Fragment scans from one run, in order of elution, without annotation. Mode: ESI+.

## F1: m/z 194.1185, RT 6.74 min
productMz: [89.0589, 95.0823, 116.9709, 121.0017, 131.0042, 135.0432, 151.1020, 164.9820, 174.9864, 175.0252, 181.0759, 189.0458, 194.1209]
I: [7, 4, 8, 10, 8, 42, 7, 6, 6, 6, 13, 6, 100]

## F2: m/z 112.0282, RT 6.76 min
productMz: [79.0155, 89.9998, 90.9457, 91.0081, 93.0211, 97.0099, 99.0189, 101.0104, 102.0259, 107.0229, 109.0213, 112.0278]
I: [11, 10, 15, 8, 16, 16, 47, 9, 5, 8, 13, 100]

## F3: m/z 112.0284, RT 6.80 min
productMz: [82.9839, 84.0163, 93.0204, 100.0091, 106.9632, 109.0195, 112.0270]
I: [5, 19, 20, 9, 6, 7, 100]

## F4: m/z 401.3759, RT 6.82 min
productMz: [84.0432, 104.0692, 142.0249, 154.0246, 157.0646, 159.1234, 175.0332, 175.1346, 179.0293, 193.1206, 228.9753, 262.8003, 263.2630, 268.7423, 294.2775, 295.2034, 295.2878, 296.2879, 301.1494, 323.1884, 324.2904, 331.9671, 337.1675, 342.3056, 343.3036, 344.2252, 383.1559, 401.3753]
I: [6, 6, 8, 5, 5, 8, 4, 4, 6, 4, 6, 8, 4, 11, 5, 4, 6, 4, 4, 4, 6, 5, 10, 5, 4, 7, 6, 100]

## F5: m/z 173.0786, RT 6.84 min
productMz: [113.0373, 126.0397, 131.9288, 132.0027, 133.0096, 150.0142, 156.9792, 173.0788]
I: [9, 13, 11, 19, 13, 5, 8, 100]

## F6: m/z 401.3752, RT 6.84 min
productMz: [84.0828, 102.0553, 132.9627, 164.9236, 167.0285, 201.9935, 205.1611, 213.0540, 229.1138, 237.0801, 252.2777, 263.1962, 264.2716, 265.2573, 273.1349, 274.8896, 278.9790, 294.2804, 296.2946, 299.0961, 306.2863, 324.2945, 337.1793, 338.1811, 342.3048, 357.1094, 358.6847, 401.3750]
I: [13, 19, 7, 6, 6, 7, 6, 8, 7, 11, 7, 8, 9, 8, 6, 6, 8, 12, 8, 8, 7, 14, 12, 8, 39, 9, 7, 100]

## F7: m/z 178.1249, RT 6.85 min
productMz: [112.9911, 119.0540, 123.1179, 127.1111, 149.0123, 167.0234, 178.1251]
I: [13, 42, 7, 7, 11, 7, 100]

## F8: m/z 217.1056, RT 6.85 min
productMz: [81.0696, 112.9929, 195.0221, 202.1333, 217.1042]
I: [14, 6, 9, 12, 100]

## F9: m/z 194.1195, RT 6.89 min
productMz: [89.0585, 90.9764, 116.9617, 125.0953, 135.0450, 136.0477, 151.9464, 164.9847, 177.0121, 194.1198]
I: [8, 10, 8, 8, 38, 8, 10, 13, 9, 100]

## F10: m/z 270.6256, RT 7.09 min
productMz: [119.0161, 136.9323, 154.9324, 167.0304, 172.9539, 190.9624, 192.9594, 197.0479, 208.9723, 210.9670, 221.0393, 228.9821, 230.9983, 237.1146, 246.9905, 251.0580, 254.2514, 255.9866, 269.0251]
I: [36, 44, 39, 19, 92, 40, 100, 26, 22, 33, 33, 53, 32, 22, 42, 42, 26, 33, 32]

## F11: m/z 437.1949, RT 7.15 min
productMz: [81.0713, 98.9825, 121.0659, 156.0443, 184.0700, 191.0119, 198.9508, 200.8531, 236.9946, 264.2746, 265.2724, 288.0026, 292.1548, 294.1391, 299.2569, 320.9738, 328.9438, 337.1978, 366.0943, 367.0233, 378.9244, 388.2845, 407.2122, 418.2771, 421.1634, 433.9256, 434.2112, 437.1935]
I: [6, 5, 4, 5, 5, 4, 4, 4, 5, 6, 4, 6, 5, 5, 6, 7, 5, 4, 6, 4, 7, 7, 5, 11, 7, 4, 6, 100]

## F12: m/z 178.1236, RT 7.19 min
productMz: [84.9539, 115.0503, 119.0479, 131.0010, 149.0098, 150.0068, 167.0252, 178.1255]
I: [5, 13, 35, 14, 27, 15, 9, 100]

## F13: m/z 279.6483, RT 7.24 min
productMz: [104.1081, 112.9950, 119.0898, 123.1154, 131.0073, 136.9388, 138.9332, 145.0999, 149.0253, 150.0113, 162.9483, 165.0910, 167.0477, 172.9479, 184.0768, 186.9841, 198.9574, 208.0497, 213.9548, 225.1440, 231.1396, 233.1342, 240.0967, 246.9845, 251.0927, 261.1879, 261.2169, 266.0573]
I: [29, 16, 27, 19, 27, 21, 20, 20, 36, 25, 55, 18, 20, 20, 100, 20, 17, 23, 22, 17, 23, 18, 19, 20, 19, 19, 18, 16]

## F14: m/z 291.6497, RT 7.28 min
productMz: [79.0520, 93.0674, 104.1095, 118.9215, 125.0002, 126.0036, 131.0018, 148.9905, 150.0178, 162.9355, 170.9157, 176.1535, 177.0070, 184.0765, 188.9192, 192.9543, 197.0721, 210.9729, 228.9850, 236.0637, 240.1002, 244.1518, 247.9947, 264.9511, 265.0755, 275.1613, 290.1270]
I: [39, 40, 63, 35, 66, 37, 39, 19, 19, 45, 32, 42, 34, 100, 34, 31, 84, 37, 35, 34, 94, 65, 35, 31, 34, 39, 26]

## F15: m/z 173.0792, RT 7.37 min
productMz: [123.0236, 130.0643, 164.9599, 173.0784]
I: [9, 9, 9, 100]

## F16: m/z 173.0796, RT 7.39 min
productMz: [93.0184, 103.9467, 114.0472, 139.0147, 143.9339, 146.0566, 150.0106, 173.0779]
I: [5, 15, 8, 10, 8, 8, 10, 100]

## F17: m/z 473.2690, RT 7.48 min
productMz: [120.9629, 135.0066, 136.9305, 146.0657, 172.9525, 176.9878, 192.9603, 195.0007, 234.9002, 299.2555, 308.9437, 313.2434, 313.2739, 314.2865, 353.2792, 414.7262, 415.2205, 426.3307, 433.2339, 434.2365, 442.7449, 443.2217, 446.2516, 449.1929, 450.2048, 451.7502, 452.2503, 473.2625]
I: [9, 4, 8, 5, 6, 8, 9, 13, 5, 7, 16, 8, 44, 17, 8, 6, 28, 10, 100, 23, 6, 5, 5, 8, 5, 10, 7, 32]

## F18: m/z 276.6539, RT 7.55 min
productMz: [104.1052, 112.0181, 112.9888, 123.1192, 136.9368, 156.0302, 167.0288, 167.0820, 172.9508, 177.1132, 177.1643, 184.0676, 198.9687, 218.1143, 226.0202, 226.9375, 230.9825, 236.9751, 256.0055, 258.0407, 264.1215, 268.1483, 271.9876, 274.3067]
I: [57, 39, 50, 38, 39, 52, 38, 57, 59, 43, 45, 50, 50, 32, 48, 25, 34, 43, 32, 30, 52, 100, 57, 23]

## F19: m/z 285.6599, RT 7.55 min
productMz: [75.0092, 104.1070, 112.9901, 119.1272, 130.0235, 131.0024, 136.9298, 149.0126, 150.0343, 154.9394, 158.0435, 162.9479, 167.0461, 184.0752, 201.1177, 207.1097, 216.9848, 224.1030, 228.9830, 231.9675, 244.0262, 246.9877, 256.3093, 258.0409, 276.8670, 277.1570]
I: [22, 13, 28, 12, 13, 17, 11, 11, 12, 19, 44, 27, 35, 59, 17, 11, 13, 24, 26, 11, 13, 11, 21, 28, 14, 100]

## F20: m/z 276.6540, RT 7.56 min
productMz: [81.0690, 104.1077, 109.0654, 112.9912, 118.9245, 123.1128, 136.9344, 137.1308, 149.0976, 158.0387, 184.0758, 191.1411, 197.0833, 205.1586, 213.0194, 213.9983, 215.9570, 230.9756, 239.2359, 256.0011, 268.1502, 273.1248, 275.1081]
I: [49, 51, 78, 73, 51, 56, 44, 71, 62, 60, 80, 62, 42, 84, 82, 40, 44, 73, 42, 36, 58, 100, 49]

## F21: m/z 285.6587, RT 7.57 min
productMz: [85.0986, 104.1037, 118.9231, 131.0012, 135.9254, 154.9410, 167.0512, 172.9511, 176.0477, 180.9626, 183.9954, 184.0731, 198.9694, 210.9762, 216.9823, 228.9911, 234.9866, 243.1348, 244.0261, 258.0407, 266.2568, 267.9050, 268.1471, 273.0146, 276.1406, 277.0982, 277.1571]
I: [22, 32, 15, 20, 12, 21, 16, 31, 19, 31, 17, 100, 39, 23, 20, 15, 16, 14, 15, 25, 13, 14, 16, 16, 14, 20, 69]

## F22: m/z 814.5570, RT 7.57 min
productMz: [104.1074, 146.9830, 184.0740, 313.2764, 314.2751, 415.2258, 459.2501, 460.2530, 461.2498, 496.3407, 518.3231, 519.3267, 520.3277]
I: [7, 4, 3, 5, 1, 1, 34, 8, 1, 2, 100, 22, 5]

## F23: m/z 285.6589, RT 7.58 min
productMz: [86.0984, 97.0983, 104.1075, 112.9917, 113.1183, 118.9212, 119.0177, 131.0004, 132.9966, 136.9281, 142.0037, 154.9386, 167.0468, 184.0751, 216.9786, 228.9787, 246.9878, 247.0175, 256.0419, 258.0185, 259.7441, 267.8408, 268.1485, 268.2997, 273.0104, 276.8504, 276.8876, 277.1476]
I: [16, 13, 34, 21, 11, 19, 13, 13, 11, 13, 14, 22, 24, 100, 23, 50, 16, 14, 15, 13, 13, 17, 22, 12, 18, 17, 21, 32]

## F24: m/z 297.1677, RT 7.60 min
productMz: [131.0025, 136.9305, 163.0447, 172.9502, 173.0615, 175.1110, 180.9074, 184.0707, 196.9158, 203.0408, 210.9694, 214.9444, 229.0909, 229.9976, 239.2371, 240.2416, 246.9906, 252.9514, 254.0037, 254.1438, 256.0037, 258.2816, 271.2148, 275.0198, 277.1623, 282.0283, 285.9967, 295.2225]
I: [31, 26, 31, 33, 28, 22, 21, 27, 24, 32, 34, 62, 27, 31, 82, 28, 22, 67, 29, 38, 100, 22, 33, 29, 40, 25, 46, 26]

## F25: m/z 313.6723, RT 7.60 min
productMz: [104.1071, 118.9227, 124.9950, 156.1855, 158.0428, 166.0646, 167.0433, 169.9294, 184.0736, 185.0806, 206.1035, 214.9440, 224.1057, 266.2559, 276.8401, 276.8688, 277.1430, 277.1677, 286.1628, 288.1618, 293.1430, 294.1593, 297.1763, 313.6718]
I: [12, 14, 8, 7, 12, 9, 8, 9, 28, 7, 7, 15, 7, 14, 8, 8, 25, 15, 9, 7, 7, 9, 11, 100]

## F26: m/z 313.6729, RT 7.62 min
productMz: [95.0872, 112.9893, 124.9999, 149.0091, 149.1295, 158.0356, 159.0376, 162.9466, 167.0446, 168.1453, 180.9628, 184.0756, 210.9675, 217.9413, 228.9770, 249.1490, 256.0112, 257.0081, 257.2534, 271.9521, 277.1587, 284.1372, 285.1381, 286.1561, 286.8100, 288.1685, 298.0664, 313.6757]
I: [9, 14, 14, 11, 8, 10, 11, 23, 15, 9, 13, 28, 13, 10, 22, 14, 20, 9, 10, 11, 50, 12, 12, 47, 9, 23, 9, 100]

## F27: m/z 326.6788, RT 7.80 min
productMz: [86.0941, 97.1002, 98.8581, 117.0910, 133.0676, 139.1085, 161.0166, 167.1078, 184.0750, 185.0880, 197.1348, 198.9659, 201.0927, 239.9955, 255.1994, 264.2398, 281.2438, 286.3176, 290.1629, 299.2663, 301.1718, 311.1700, 311.2387, 311.2878, 313.0325, 314.0631, 315.0757, 317.6700]
I: [25, 17, 16, 17, 29, 19, 21, 17, 17, 27, 13, 17, 16, 16, 16, 23, 14, 22, 100, 42, 29, 32, 21, 27, 20, 24, 20, 25]

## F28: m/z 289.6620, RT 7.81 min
productMz: [82.0734, 95.0863, 124.9981, 135.1205, 147.9921, 162.0165, 170.9813, 172.0663, 176.9602, 180.0587, 182.9277, 184.0738, 185.1520, 188.0598, 214.9385, 237.9964, 240.0963, 244.9439, 256.0020, 262.1058, 263.0716, 265.2589, 266.2553, 269.0120, 274.0130, 288.0722]
I: [62, 60, 40, 54, 66, 40, 48, 42, 74, 52, 50, 40, 48, 68, 56, 62, 90, 44, 100, 48, 46, 90, 98, 48, 44, 50]

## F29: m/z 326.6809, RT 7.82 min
productMz: [86.0796, 86.0954, 105.0417, 111.1149, 136.9341, 149.0106, 154.9431, 168.0332, 184.0740, 185.0728, 185.0980, 191.1737, 228.9754, 229.9790, 232.9558, 246.9894, 266.9988, 281.2338, 286.2998, 290.1590, 291.6977, 292.1609, 292.8939, 311.3189, 316.1367, 317.2094, 324.3182, 326.6787]
I: [17, 15, 12, 16, 13, 17, 12, 19, 23, 12, 16, 15, 14, 13, 12, 15, 16, 15, 12, 100, 15, 21, 13, 32, 17, 12, 24, 28]

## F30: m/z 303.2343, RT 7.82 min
productMz: [81.9202, 91.0565, 93.0690, 106.0489, 124.9978, 132.0892, 133.0957, 143.0846, 146.0096, 149.0953, 159.0557, 161.1330, 177.1674, 180.9560, 183.1226, 184.0754, 189.9721, 191.1056, 191.1465, 200.1329, 201.1354, 210.9716, 240.1024, 262.3307, 271.1288, 281.1655, 285.2166, 290.1646]
I: [37, 31, 49, 31, 33, 35, 39, 72, 39, 53, 28, 42, 65, 36, 29, 46, 29, 40, 35, 33, 40, 41, 46, 36, 31, 49, 100, 66]

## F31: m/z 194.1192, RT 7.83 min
productMz: [89.0589, 131.0880, 135.0434, 144.9597, 182.9352, 194.1201]
I: [8, 5, 17, 6, 4, 100]

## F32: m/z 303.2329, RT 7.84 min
productMz: [75.0453, 81.0669, 91.0531, 92.0583, 97.0679, 112.9925, 119.0851, 130.0783, 135.1182, 159.1033, 161.0989, 163.1156, 163.1509, 184.0740, 188.1503, 189.1519, 228.9785, 233.1637, 240.0983, 247.1742, 267.2204, 271.1413, 272.1287, 285.2202, 290.1608, 291.1610, 296.0759, 303.2332]
I: [10, 20, 10, 10, 13, 16, 12, 14, 10, 8, 18, 17, 10, 23, 8, 9, 12, 13, 10, 8, 12, 12, 10, 9, 11, 8, 16, 100]

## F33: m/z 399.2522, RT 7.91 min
productMz: [83.0834, 86.0299, 101.0948, 143.0114, 167.9655, 199.0715, 232.0428, 232.9707, 245.0051, 252.1421, 283.2644, 299.1657, 300.1460, 304.9028, 319.2866, 332.1301, 357.1870, 362.1214, 365.2151, 370.2013, 371.2007, 379.3133, 380.3065, 384.9316, 387.7859, 397.2868, 397.3189, 399.2552]
I: [23, 8, 10, 15, 17, 58, 12, 14, 12, 10, 12, 100, 8, 8, 10, 17, 10, 14, 21, 14, 9, 9, 9, 9, 16, 12, 16, 96]

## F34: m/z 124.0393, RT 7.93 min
productMz: [80.0485, 124.0396]
I: [8, 100]

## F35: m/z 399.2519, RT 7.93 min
productMz: [85.0274, 101.0977, 104.0614, 119.0688, 130.9973, 136.9297, 145.0628, 199.0688, 209.1744, 216.9762, 219.0661, 239.1016, 239.2344, 257.2527, 283.2686, 290.2585, 291.6974, 299.1162, 299.1629, 305.1622, 332.0826, 339.2190, 342.1016, 351.1717, 354.2263, 357.2196, 397.2943, 399.2464]
I: [28, 8, 9, 11, 9, 7, 7, 34, 15, 11, 11, 8, 8, 10, 25, 10, 12, 12, 100, 15, 11, 12, 8, 11, 15, 7, 56, 75]

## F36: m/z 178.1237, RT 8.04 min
productMz: [131.0016, 133.0761, 149.0185, 150.1059, 167.0242, 178.1251]
I: [25, 7, 8, 7, 5, 100]

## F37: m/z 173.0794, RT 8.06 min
productMz: [128.1060, 131.0672, 143.9979, 149.0121, 150.0150, 158.0776, 173.0784]
I: [7, 11, 8, 7, 4, 7, 100]

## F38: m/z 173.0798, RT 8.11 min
productMz: [102.0238, 130.0797, 150.0120, 171.1207, 173.0806]
I: [8, 7, 10, 8, 100]

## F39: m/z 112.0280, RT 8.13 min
productMz: [88.0025, 93.0200, 97.0079, 99.0183, 106.0139, 112.0280]
I: [15, 14, 9, 13, 9, 100]

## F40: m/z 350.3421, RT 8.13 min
productMz: [81.0686, 95.0845, 119.0915, 125.0007, 125.1304, 133.0753, 151.0938, 191.9914, 239.2290, 256.0040, 270.1381, 277.0309, 279.0795, 283.2607, 322.0006, 322.9209, 329.9532, 333.3084, 336.7203, 343.2796, 350.3441]
I: [14, 10, 8, 10, 8, 8, 11, 9, 6, 9, 5, 8, 8, 7, 11, 7, 10, 9, 6, 10, 100]

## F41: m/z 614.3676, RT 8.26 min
productMz: [80.0476, 113.1296, 136.9328, 140.0709, 140.9993, 141.0396, 146.9817, 158.0815, 167.0851, 176.0913, 177.0936, 207.0980, 220.0392, 267.2868, 294.0753, 309.2000, 310.3097, 341.3079, 342.3093, 542.3190, 560.3399, 565.2501, 579.3420, 583.3221, 596.3454, 598.3485, 601.3260, 614.3652]
I: [7, 7, 7, 9, 8, 8, 13, 23, 7, 14, 13, 8, 9, 7, 9, 8, 8, 100, 27, 15, 62, 12, 13, 9, 9, 8, 7, 90]

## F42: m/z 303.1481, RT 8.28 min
productMz: [88.0374, 93.0677, 106.0525, 109.1026, 118.9158, 136.9315, 154.9413, 159.0426, 171.0789, 172.9541, 184.0748, 190.9648, 192.9584, 194.9846, 195.9661, 210.9730, 212.9855, 217.8830, 228.9749, 240.0976, 246.9976, 260.1442, 268.2845, 270.1653, 282.8723, 292.1422, 299.2419, 301.1503]
I: [100, 15, 14, 14, 39, 89, 44, 15, 15, 47, 18, 21, 30, 18, 16, 42, 23, 16, 20, 26, 23, 18, 27, 32, 18, 69, 19, 33]

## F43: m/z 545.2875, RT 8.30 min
productMz: [88.0421, 104.1047, 146.9810, 154.9419, 155.0146, 184.0736, 189.9912, 195.0073, 208.0010, 210.9703, 282.0384, 341.3046, 342.3097, 354.3030, 382.9876, 421.2685, 443.2548, 459.2221, 461.2617, 462.2739, 477.2295, 477.6696, 487.2789, 495.2428, 498.4918, 526.3257, 534.2444, 545.2888]
I: [9, 10, 23, 9, 9, 34, 8, 20, 21, 15, 15, 100, 23, 8, 9, 11, 14, 12, 90, 21, 32, 12, 19, 24, 8, 10, 13, 35]

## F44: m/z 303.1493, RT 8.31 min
productMz: [88.0395, 109.1068, 113.0578, 118.9213, 136.9310, 138.9379, 147.9493, 154.9392, 158.9327, 172.9541, 173.9583, 190.9629, 192.9614, 198.9646, 210.9691, 212.9607, 218.0361, 228.9827, 229.9741, 246.9883, 270.1102, 270.1514, 279.1320, 279.1557, 292.1457, 298.0007, 301.1553, 303.1510]
I: [100, 14, 9, 34, 84, 10, 13, 20, 12, 44, 10, 15, 14, 10, 36, 12, 10, 25, 17, 25, 12, 11, 13, 23, 24, 28, 30, 10]

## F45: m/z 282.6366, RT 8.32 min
productMz: [88.0350, 89.0616, 95.0820, 118.9190, 136.9324, 138.0981, 139.1385, 154.9397, 172.9547, 184.0759, 190.9629, 192.9562, 196.9504, 210.9696, 219.2084, 228.8986, 228.9758, 231.0127, 240.1023, 247.2495, 254.9985, 263.1179, 263.2650, 265.2509, 265.2772, 268.9926, 270.1452, 279.9790]
I: [59, 14, 24, 38, 45, 18, 17, 51, 57, 16, 100, 24, 14, 89, 20, 25, 29, 18, 14, 18, 28, 26, 14, 15, 26, 33, 28, 24]

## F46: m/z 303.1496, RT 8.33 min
productMz: [88.0376, 118.9207, 122.9377, 125.1026, 136.9299, 154.9449, 172.9527, 176.9404, 190.9636, 192.9578, 198.9630, 199.2116, 210.9689, 228.9775, 261.1411, 263.9664, 269.8344, 269.8694, 270.1469, 278.8746, 279.1573, 283.1387, 288.1076, 288.1559, 292.1462, 298.0016, 301.1451, 301.1828]
I: [100, 38, 15, 18, 64, 21, 69, 14, 42, 36, 12, 12, 33, 23, 15, 14, 12, 13, 83, 15, 79, 18, 14, 32, 33, 15, 21, 12]

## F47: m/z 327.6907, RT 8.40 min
productMz: [101.0264, 104.1059, 125.1329, 154.9404, 167.0411, 172.9531, 184.0767, 190.9576, 210.9656, 222.0192, 228.9779, 239.9928, 263.2389, 274.0358, 282.1692, 291.1711, 292.1490, 294.1391, 299.2374, 299.2691, 299.6765, 300.1722, 300.6754, 306.6672, 311.2934, 311.6869, 326.1885, 327.6884]
I: [18, 11, 8, 14, 12, 25, 16, 10, 9, 11, 30, 8, 11, 10, 20, 28, 13, 9, 8, 16, 23, 23, 17, 30, 22, 12, 8, 100]

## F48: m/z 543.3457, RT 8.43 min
productMz: [86.0949, 102.0551, 104.1061, 105.1092, 136.9285, 146.9836, 154.9415, 184.0739, 198.9710, 246.9926, 341.3071, 342.3087, 477.2322, 487.2799, 488.2848, 489.2914, 496.2490, 500.7999, 506.2881, 506.3598, 507.3608, 514.3218, 524.3680, 525.3806, 534.2498, 543.3467]
I: [8, 1, 49, 2, 2, 10, 2, 6, 1, 1, 15, 4, 3, 100, 16, 2, 1, 2, 1, 2, 2, 1, 4, 1, 1, 38]

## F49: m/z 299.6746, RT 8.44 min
productMz: [81.0721, 86.0976, 104.1025, 118.9216, 124.9943, 136.9332, 154.9371, 167.0517, 170.1237, 172.9521, 180.9568, 185.0761, 189.1103, 192.9631, 195.9801, 198.9693, 214.9676, 215.9694, 247.0006, 248.1654, 254.9953, 275.2411, 278.8524, 288.7729, 290.9084, 291.1678, 296.0634, 299.6715]
I: [13, 16, 19, 27, 12, 19, 10, 14, 10, 13, 14, 10, 14, 18, 13, 24, 15, 11, 29, 10, 11, 11, 11, 15, 14, 64, 13, 100]

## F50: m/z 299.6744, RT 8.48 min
productMz: [95.0823, 104.1072, 118.9196, 135.9280, 136.9336, 158.0403, 162.0899, 162.9501, 172.9497, 174.0534, 184.1114, 190.9646, 198.9624, 210.9674, 213.9574, 214.9384, 222.2015, 226.0077, 269.8828, 270.1486, 280.0509, 281.8930, 281.9885, 282.2786, 285.0588, 291.1740, 291.6794, 299.6756]
I: [20, 49, 43, 21, 73, 34, 22, 34, 23, 25, 28, 59, 25, 20, 21, 22, 29, 21, 24, 22, 30, 38, 39, 21, 25, 100, 30, 62]

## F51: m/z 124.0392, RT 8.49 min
productMz: [96.0821, 124.0395]
I: [5, 100]

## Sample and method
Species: Mus musculus
Instrument: maXis
Preparation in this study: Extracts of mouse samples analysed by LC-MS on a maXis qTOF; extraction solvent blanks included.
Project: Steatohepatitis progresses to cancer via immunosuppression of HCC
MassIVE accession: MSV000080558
